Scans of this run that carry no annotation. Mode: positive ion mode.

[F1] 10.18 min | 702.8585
very strong [>50%]: 226.9513. strong [15-50%]: 362.9226. medium [4-15%]: 129.1376, 148.9851, 151.0873, 152.0394, 158.9651, 175.1277, 176.0646, 177.1131, 213.1099, 227.1282, 227.9544, 234.1616, 235.1672, 240.9207, 242.8554, 244.0722, 283.1743, 287.0962, 294.9406, 296.1229, 313.0551, 320.8532, 331.2137, 371.2271, 387.2504, 389.2438, 430.9229, 443.2261, 451.2579, 469.3944, 545.3525, 622.4268, 678.7812, 700.5550.

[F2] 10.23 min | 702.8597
very strong [>50%]: 226.9508. strong [15-50%]: 158.9652. medium [4-15%]: 123.0468, 135.0018, 183.1030, 194.0922, 200.1445, 214.0642, 223.0968, 233.1721, 251.1171, 259.1494, 274.1750, 285.1315, 293.1958, 302.2248, 331.2603, 349.2068, 351.2231, 359.2493, 362.9237, 363.2098, 389.2529, 409.3391, 419.2727, 446.3033, 459.4160, 461.2786, 477.9234, 491.3244, 494.8636, 521.3221, 525.8438, 546.7860, 605.3724, 700.5299.

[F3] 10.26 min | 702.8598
very strong [>50%]: 226.9505. strong [15-50%]: 362.9212. medium [4-15%]: 115.0824, 116.0850, 123.0465, 137.0588, 147.0985, 155.1175, 158.9657, 162.1318, 163.1019, 203.1595, 222.1566, 233.0796, 233.1730, 237.1572, 251.1787, 253.1414, 294.9341, 314.1958, 329.0955, 331.2919, 335.0094, 361.1215, 367.2171, 371.7404, 385.0779, 389.2115, 405.2064, 408.1992, 430.9081, 447.2902, 467.3013, 487.3757, 634.4388, 635.4517.

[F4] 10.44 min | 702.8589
very strong [>50%]: 226.9519. strong [15-50%]: 90.9829, 158.9652. medium [4-15%]: 87.0533, 135.0051, 171.0993, 177.1003, 193.0724, 205.1475, 211.9942, 223.2105, 228.9552, 253.1000, 257.1112, 265.1342, 270.9719, 294.9390, 298.9763, 308.1317, 331.2147, 360.2232, 362.9262, 369.0220, 410.2497, 504.8224, 505.3232, 636.3840, 636.8071, 645.5391, 670.4549.

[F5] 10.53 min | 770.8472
very strong [>50%]: 226.9536. strong [15-50%]: 158.9685, 362.9306, 430.9112. medium [4-15%]: 133.0865, 135.0045, 138.0979, 145.1243, 147.1099, 177.1151, 188.1010, 195.1082, 213.1121, 240.1320, 251.0657, 274.1829, 294.9386, 307.1171, 319.1894, 324.1451, 325.1669, 343.2263, 349.1830, 363.9273, 372.2286, 389.2359, 431.9182, 444.3055, 498.9180, 504.3378, 565.2893, 566.8736, 570.3477, 637.4913, 699.4364, 755.4839.

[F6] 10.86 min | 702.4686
very strong [>50%]: 226.9512, 362.9229. strong [15-50%]: 294.9389, 430.9090. medium [4-15%]: 156.0993, 158.0943, 187.1157, 197.1177, 227.9583, 251.1306, 295.1511, 302.2094, 326.0270, 363.9295, 376.2966, 397.1788, 430.9552, 431.9160, 498.8985, 566.8831, 673.3898. weak [<4%]: 134.9973, 179.0639, 228.9579, 241.1572, 273.1929, 299.0484, 323.0295, 367.2643, 409.2630, 421.1390, 467.8045, 477.8756, 502.3971, 565.2566, 607.2610.

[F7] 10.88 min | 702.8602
very strong [>50%]: 226.9539. medium [4-15%]: 158.9667, 294.9413, 362.9249, 447.2901. weak [<4%]: 115.0780, 117.0935, 159.1488, 175.1399, 176.1387, 203.0306, 205.1488, 227.2252, 227.9645, 231.0548, 237.1154, 253.1486, 261.0612, 296.9931, 335.7208, 344.2076, 351.2187, 357.2040, 361.0966, 366.2184, 367.2804, 394.2206, 419.2865, 429.1791, 430.9164, 437.2883, 497.3286, 498.9033, 525.8699, 570.4821, 700.5520.

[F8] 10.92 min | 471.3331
very strong [>50%]: 104.9964, 135.0058. strong [15-50%]: 132.9916, 134.0210. medium [4-15%]: 90.9644, 90.9822, 119.0138, 123.0405, 124.0489, 153.0586, 162.1004, 167.0690, 173.1351, 177.0897, 181.0457, 198.9934, 200.9550, 219.1036, 222.8606, 223.1037, 239.0857, 240.0048, 240.9220, 249.1466, 255.1168, 267.1174, 268.2141, 337.1573, 339.1657, 343.2210, 384.1387, 411.3215, 413.2170, 413.2591, 455.2852, 469.3756.

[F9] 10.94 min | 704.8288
very strong [>50%]: 226.9513, 362.9216, 430.9100. strong [15-50%]: 158.9680, 294.9363, 298.9746. medium [4-15%]: 103.0866, 169.1152, 186.1241, 189.0981, 199.0889, 213.1061, 217.1790, 229.1290, 233.1769, 293.2289, 298.0201, 300.1909, 302.7136, 305.2313, 331.2177, 363.9261, 389.2414, 395.1977, 407.2025, 417.9326, 425.1724, 445.2963, 445.3916, 446.3028, 498.8971, 566.8835, 569.0956, 634.8687, 701.5405, 702.5705.

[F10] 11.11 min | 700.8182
very strong [>50%]: 226.9508, 362.9245, 430.9145. medium [4-15%]: 133.0896, 172.9814, 193.0888, 195.1038, 197.0767, 211.0980, 233.1770, 239.1406, 256.0214, 283.1175, 294.9319, 297.9868, 298.9746, 358.9425, 362.8622, 384.9694, 386.1936, 388.2416, 389.2361, 425.2091, 439.2009, 441.2114, 446.1703, 494.1141, 497.8597, 498.9055, 499.2329, 503.3168, 563.3841, 573.4742, 575.0720, 589.2563, 698.6511.

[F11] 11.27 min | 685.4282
very strong [>50%]: 685.4383. medium [4-15%]: 131.0245, 134.0227, 135.0017, 137.0625, 162.9930, 163.0492, 175.0352, 193.0851, 197.1148, 217.0815, 223.1026, 226.9468, 233.1811, 245.1910, 249.1084, 257.9712, 320.1462, 325.1786, 336.2366, 342.0744, 343.0025, 346.6915, 381.0197, 385.1284, 411.2365, 412.1998, 417.1404, 430.9034, 485.2492, 526.8205, 529.4601, 617.4484, 683.5984.

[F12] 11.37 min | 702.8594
very strong [>50%]: 226.9549. strong [15-50%]: 158.9676, 362.9262. medium [4-15%]: 89.0678, 179.0795, 270.9764, 281.1025, 293.1763, 294.9487, 296.9401, 296.9839, 298.9378, 305.2097, 307.1424, 339.2202, 342.1611, 413.2293, 430.9147, 432.3792, 432.9933, 564.9790, 645.3641, 699.6569. weak [<4%]: 209.1192, 220.1127, 231.0643, 363.0127, 365.1090, 588.8879, 621.4199.

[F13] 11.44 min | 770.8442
very strong [>50%]: 226.9512. strong [15-50%]: 362.9178. medium [4-15%]: 121.0748, 158.9662, 227.9557, 293.1332, 294.9371, 295.9417, 394.8664, 430.9128. weak [<4%]: 90.9829, 132.9900, 135.0085, 143.1031, 145.1313, 170.0902, 175.1366, 186.9973, 214.9409, 219.0105, 219.1380, 223.1015, 257.1277, 264.2434, 277.1399, 279.1558, 296.0110, 373.1229, 388.8901, 469.2208, 567.2142.

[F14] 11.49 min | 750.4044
very strong [>50%]: 709.3790. strong [15-50%]: 710.3818, 711.3743. medium [4-15%]: 135.0057, 226.9495, 270.9810, 712.3673, 750.4036. weak [<4%]: 137.0579, 187.0227, 217.1745, 249.1123, 255.1129, 264.1728, 273.1389, 277.0641, 283.2687, 286.9995, 338.9690, 342.9892, 351.1460, 369.0900, 410.0638, 411.2034, 415.0368, 457.8328, 479.1260, 523.3110, 533.3687, 542.9445, 607.4065, 615.2971, 711.5249, 712.3024, 713.3812, 747.4317.

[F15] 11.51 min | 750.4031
very strong [>50%]: 709.3836, 711.3840. strong [15-50%]: 270.9786, 710.3822, 712.3797. medium [4-15%]: 111.0037, 129.0959, 134.0235, 135.0098, 143.0828, 165.1019, 175.0357, 177.1124, 205.0484, 226.9510, 230.9837, 240.0776, 242.9120, 270.0024, 271.9962, 280.1947, 315.1776, 332.8803, 338.9623, 341.0183, 349.2863, 359.2423, 401.1883, 411.0529, 417.2499, 459.2426, 481.2047, 500.8617, 520.0339, 709.5923, 713.4250.

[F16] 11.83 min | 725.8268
very strong [>50%]: 685.4321, 686.4415. strong [15-50%]: 186.1241. medium [4-15%]: 117.0943, 157.1205, 158.9694, 187.1357, 191.1299, 207.1082, 209.0801, 215.1485, 219.0962, 226.9581, 233.1738, 251.1261, 253.1142, 270.9716, 273.0716, 295.1453, 343.1996, 379.1851, 381.1821, 393.2257, 399.2121, 409.2603, 409.7716, 419.1942, 438.7895, 447.2794, 453.2066, 468.3131, 679.4721, 687.4459, 723.5521, 723.5964, 725.8367.

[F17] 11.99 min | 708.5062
very strong [>50%]: 495.2635, 551.3264, 607.3932, 663.4576. strong [15-50%]: 552.3313, 608.3984, 664.4606. medium [4-15%]: 145.0337, 162.0518, 164.0827, 173.1173, 179.0681, 200.9511, 209.0593, 226.9516, 231.0627, 267.1265, 287.0552, 293.1675, 295.1565, 329.1743, 367.1778, 400.7654, 407.2023, 409.2253, 437.2186, 439.2126, 496.2681, 553.3455, 607.2922, 609.3136, 609.3962, 639.4877, 663.3942, 665.4601, 666.4543.

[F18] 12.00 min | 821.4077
very strong [>50%]: 685.4353, 686.4379. medium [4-15%]: 89.0620, 102.0975, 103.0203, 135.0053, 159.1402, 197.1223, 205.0889, 213.1122, 226.9515, 227.1330, 238.1544, 242.8665, 244.9299, 245.0445, 259.1660, 270.9630, 313.0653, 362.9310, 411.1849, 417.2711, 426.8546, 441.2260, 452.2789, 517.3413, 639.3526, 670.4484, 685.3181, 686.2476, 687.4413, 819.5446. weak [<4%]: 162.9965, 274.9234, 323.1835, 753.5616.

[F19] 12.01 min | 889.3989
very strong [>50%]: 158.9662, 226.9521. medium [4-15%]: 90.9821, 99.0897, 123.0417, 130.9707, 223.0917, 228.1278, 230.1448, 270.9756, 279.1603, 279.2199, 307.1487, 352.0844, 362.9151, 373.9636, 374.2087, 403.3952, 407.1465, 411.1970, 479.1913, 481.1219, 523.3214, 547.2167, 551.2880, 556.8760, 602.8495, 610.8969, 615.5540, 685.4468, 688.4243, 704.4493.

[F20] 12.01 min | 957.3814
very strong [>50%]: 226.9541, 295.1522. strong [15-50%]: 293.1342. medium [4-15%]: 195.1020, 291.1249, 291.1505, 293.0992, 293.1740, 294.1331, 294.1729, 294.9401, 296.1525, 297.1360, 297.1682, 498.9036, 685.4435, 686.4304. weak [<4%]: 90.9820, 158.9651, 218.0935, 227.9575, 237.1076, 246.1814, 270.9766, 275.0914, 277.9103, 291.1854, 305.2127, 313.1963, 315.0490, 503.1283, 505.3429, 520.9943, 672.9080, 687.4468, 753.6636.

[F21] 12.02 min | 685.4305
very strong [>50%]: 685.4368. weak [<4%]: 685.2601.

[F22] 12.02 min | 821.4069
very strong [>50%]: 685.4372. strong [15-50%]: 226.9505, 686.4380. medium [4-15%]: 158.1587, 175.0019, 191.1236, 227.1284, 269.1461, 343.1113, 344.1944, 396.2357, 421.2589, 546.9498, 687.4561. weak [<4%]: 156.1420, 176.0565, 177.1220, 189.1489, 193.0795, 195.0965, 259.1337, 271.9854, 295.1493, 312.0994, 334.1317, 334.9398, 341.0242, 344.0240, 381.2426, 411.0483, 430.9104, 433.4087, 437.1903, 441.2231, 763.1905, 817.3220.

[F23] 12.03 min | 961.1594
very strong [>50%]: 226.9520, 294.9391, 295.1530. strong [15-50%]: 296.1524, 297.1273, 297.1689. medium [4-15%]: 175.1376, 177.1139, 226.9232, 227.9538, 237.1104, 270.9759, 293.1462, 293.1663, 294.1224, 295.1165, 298.0209, 298.9785, 299.1077, 299.1849, 325.1500, 362.8726, 362.9355, 421.1879, 467.2141, 488.9652, 521.8289, 563.3530, 600.1064, 629.2545, 634.9195, 685.3308, 685.4340, 685.4713, 861.1041, 872.9124.

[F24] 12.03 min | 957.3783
very strong [>50%]: 226.9512, 295.1527. strong [15-50%]: 158.9663, 291.1225, 294.9397. medium [4-15%]: 165.0634, 175.1395, 217.0498, 224.1148, 237.1124, 281.1418, 293.1353, 294.1378, 296.1510, 296.9337, 297.1531, 329.1522, 343.0514, 362.9243, 366.9661, 420.9033, 422.8640, 439.1262, 497.1267, 529.0605, 555.2845, 581.1238, 634.9796, 647.8912, 684.4730, 685.3687, 685.4384, 686.0708, 686.4387, 719.9949.

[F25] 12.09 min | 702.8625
very strong [>50%]: 226.9538. strong [15-50%]: 294.9381, 362.9242, 430.9130. medium [4-15%]: 87.0432, 130.0667, 205.1365, 205.1639, 269.9971, 270.9741, 277.1456, 303.1298, 312.0279, 315.1806, 338.8149, 363.9276, 365.1049, 366.2065, 378.8942, 397.0822, 421.1079, 431.9101, 443.0065, 498.9001, 500.9460, 700.3205, 700.6175.

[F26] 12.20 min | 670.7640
very strong [>50%]: 226.9530. strong [15-50%]: 90.9820, 123.0482, 135.0081, 158.9680, 237.1105, 295.1537, 362.9240, 648.1051, 648.4464, 648.7795, 667.6459. medium [4-15%]: 137.0595, 164.0871, 175.0383, 176.0706, 179.0716, 239.0919, 253.1087, 267.1199, 270.9779, 283.2643, 298.9639, 311.1446, 311.1845, 311.2943, 312.2967, 323.1478, 327.1381, 329.0287, 367.1701, 381.1884, 397.1759, 465.2104, 668.6127, 668.6423.

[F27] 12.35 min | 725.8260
very strong [>50%]: 685.4312. strong [15-50%]: 686.4355. medium [4-15%]: 117.0915, 226.9504, 270.9756, 278.9774, 315.9979, 687.4408. weak [<4%]: 97.0755, 157.1245, 159.1451, 197.0751, 231.0893, 244.1675, 295.1426, 312.1924, 314.9943, 325.1535, 337.1636, 351.2196, 366.1698, 369.1440, 385.1616, 406.2859, 409.2698, 423.0404, 431.7895, 449.1799, 485.3153, 485.3906, 525.1221, 525.3694, 607.1652, 679.4630, 685.2964, 723.3646.

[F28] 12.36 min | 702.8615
very strong [>50%]: 226.9507. strong [15-50%]: 362.9294. medium [4-15%]: 90.9801, 133.0867, 135.0035, 158.9682, 161.0203, 181.0778, 187.0730, 198.0779, 205.0462, 222.1316, 240.9720, 244.9644, 247.0958, 250.1463, 268.9392, 287.0789, 295.1053, 295.9902, 305.0928, 316.9320, 329.0132, 349.1988, 363.1765, 395.0840, 441.2813, 447.3828, 489.2676, 556.2977, 564.3448, 565.3351, 616.5712.

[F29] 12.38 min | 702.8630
very strong [>50%]: 226.9523. strong [15-50%]: 158.9674, 362.9176. medium [4-15%]: 163.0047, 184.9810, 187.0369, 221.1156, 226.9069, 227.9504, 243.1558, 257.0829, 264.2604, 291.0806, 292.9559, 294.9341, 325.1291, 353.1556, 382.2184, 387.0340, 429.0745, 430.9103, 447.2815, 471.3751, 497.2066, 571.2355, 700.4855.

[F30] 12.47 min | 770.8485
very strong [>50%]: 226.9522. strong [15-50%]: 362.9221. medium [4-15%]: 115.0796, 119.0075, 135.0025, 137.0647, 158.9680, 181.0805, 187.0368, 197.0773, 233.1745, 249.0648, 294.9345, 298.9777, 307.1487, 339.2125, 349.1564, 357.1616, 363.9402, 366.1849, 369.1840, 381.0790, 430.9071, 430.9937, 437.1866, 467.2328, 566.3447, 589.2372.

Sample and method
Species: Mus musculus
Mass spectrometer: maXis 4G
Time: time point 2
Treatment: glycocholic acid gavage
Material: feces
Extract: methanol-water (7:3)
Study: Bile acids gavage experiment
Repository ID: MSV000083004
